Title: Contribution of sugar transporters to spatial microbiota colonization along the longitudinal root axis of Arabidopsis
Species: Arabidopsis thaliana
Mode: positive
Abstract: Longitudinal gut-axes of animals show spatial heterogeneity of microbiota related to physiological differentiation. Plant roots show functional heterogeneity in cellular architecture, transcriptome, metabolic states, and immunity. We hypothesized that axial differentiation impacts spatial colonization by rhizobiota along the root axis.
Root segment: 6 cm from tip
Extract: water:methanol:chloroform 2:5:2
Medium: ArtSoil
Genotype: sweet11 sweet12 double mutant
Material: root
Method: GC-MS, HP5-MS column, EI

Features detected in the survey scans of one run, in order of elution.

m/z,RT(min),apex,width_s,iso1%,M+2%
191.1,8.28,4.2e3,2,-,-
88.0,8.28,4.1e3,2,-,-
89.0,8.28,3.3e3,2,-,-
115.0,8.28,2.9e3,2,-,-
61.0,8.28,2.1e3,2,-,-
102.0,8.28,1.3e3,2,-,-
192.0,8.28,1.1e3,1,-,-
180.1,8.28,6.5e3,2,-,-
100.0,8.28,4.3e3,2,-,-
235.1,8.28,1.8e3,2,-,-
217.0,8.28,1.3e3,1,-,-
106.0,8.28,4.1e3,2,-,-
150.9,8.28,1.1e3,2,-,-
186.0,8.28,8.8e2,2,-,-
201.0,8.29,1.1e3,1,-,-
98.0,8.31,1.3e3,3,-,-
231.1,8.32,1.3e3,1,-,-
137.0,8.32,1.2e3,2,-,-
194.0,8.32,4.7e3,1,-,-
136.0,8.32,4.4e3,2,-,-
192.9,8.32,1.4e3,2,-,-
195.0,8.32,1.4e3,1,-,-
189.0,8.32,2.2e3,2,-,-
316.0,8.32,1.4e3,1,-,-
242.0,8.33,1.9e3,1,-,-
89.6,8.33,1.6e3,2,-,-
336.0,8.33,3.3e3,2,32,-
210.9,8.33,1.0e3,1,-,-
241.0,8.33,1.9e3,2,-,-
227.0,8.34,1.1e3,2,-,-
117.0,8.36,4.4e3,2,-,-
144.0,8.36,2.1e3,2,-,-
217.0,8.37,3.8e3,1,-,-
217.9,8.38,1.2e3,2,-,-
229.0,8.40,9.2e2,1,-,-
114.0,8.40,1.1e3,2,-,-
65.1,8.42,1.7e3,2,-,-
209.0,8.42,1.4e3,2,-,-
113.0,8.44,2.5e3,2,-,-
144.0,8.44,2.8e3,2,-,-
